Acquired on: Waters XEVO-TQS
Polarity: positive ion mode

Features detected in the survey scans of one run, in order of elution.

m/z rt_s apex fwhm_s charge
138.617 13 1.7e6 16 -
116.523 13 1.7e6 8 -
139.770 15 9.4e6 12 -
139.962 15 8.6e6 12 -
139.834 15 8.5e6 12 -
140.154 15 8.1e6 12 -
140.218 15 8.1e6 12 -
139.706 15 7.9e6 12 -
139.642 15 7.2e6 14 -
139.577 15 6.9e6 12 -
140.090 15 6.7e6 16 -
140.282 15 6.1e6 12 -
140.346 15 5.3e6 14 -
111.079 17 1.5e7 8 -
111.015 17 1.5e7 10 -
111.207 17 1.5e7 8 -
184.149 17 1.4e7 8 -
184.085 17 1.4e7 8 -
183.957 17 1.3e7 6 -
111.335 17 1.3e7 8 -
111.271 17 1.3e7 12 -
111.143 17 1.3e7 8 -
110.951 17 1.2e7 8 -
184.021 17 1.2e7 10 -
110.695 17 1.2e7 8 -
110.823 17 1.2e7 12 -
184.277 17 1.2e7 8 -
110.887 17 1.1e7 6 -
110.759 17 1.1e7 12 -
142.780 17 1.1e7 10 -
184.341 17 1.1e7 8 -
183.765 17 1.1e7 10 -
183.701 17 1.0e7 10 -
143.164 17 1.0e7 8 -
143.292 17 1.0e7 8 -
142.844 17 9.9e6 8 -
183.893 17 9.8e6 8 -
129.011 17 9.6e6 8 -
139.898 17 9.6e6 12 -
111.399 17 9.5e6 8 -
184.405 17 9.2e6 8 -
142.908 17 9.2e6 8 -
143.228 17 8.9e6 10 -
125.104 17 8.8e6 10 -
143.036 17 8.6e6 10 -
128.819 17 8.4e6 6 -
217.064 17 8.3e6 10 -
140.026 17 8.2e6 12 -
183.829 17 8.2e6 8 -
217.128 17 8.1e6 10 -
217.000 17 8.1e6 10 -
129.075 17 8.1e6 10 -
143.100 17 8.0e6 10 -
129.139 17 7.8e6 10 -
184.469 17 7.8e6 8 -
217.320 17 7.5e6 12 -
142.972 17 7.4e6 8 -
128.947 17 7.3e6 14 -
143.420 17 6.7e6 8 -
178.257 17 6.6e6 8 -
128.755 17 6.5e6 10 -
142.715 17 6.5e6 12 -
178.129 17 6.4e6 8 -
183.637 17 6.3e6 8 -
128.883 17 6.3e6 12 -
216.808 17 6.2e6 12 -
124.976 17 5.6e6 12 -
142.651 17 5.6e6 8 -
216.744 17 5.4e6 8 -
178.065 17 5.4e6 6 -
129.395 17 5.3e6 6 -
189.272 17 5.2e6 6 -
178.514 17 5.2e6 12 -
110.567 17 5.0e6 10 -
128.562 17 4.9e6 16 -
128.626 17 4.8e6 6 -
111.463 17 4.7e6 14 -
178.001 17 3.9e6 10 -
173.455 17 3.8e6 16 -
177.617 17 3.3e6 14 -
177.745 17 3.3e6 14 -
205.153 17 3.1e6 16 -
195.099 17 3.1e6 14 -
144.124 17 3.0e6 12 -
188.696 17 3.0e6 10 -
155.780 17 3.0e6 6 -
195.228 17 2.9e6 14 -
99.167 17 1.8e6 18 -
184.213 19 9.0e6 10 -
187.863 19 7.8e6 14 -
204.001 19 6.9e6 10 -
188.119 19 6.6e6 8 -
173.198 19 5.3e6 20 -
204.193 19 5.3e6 6 -
227.182 19 5.1e6 10 -
204.065 19 4.7e6 10 -
204.321 19 4.7e6 10 -
177.873 19 4.6e6 10 -
194.779 19 3.5e6 10 -
195.035 19 3.4e6 20 -
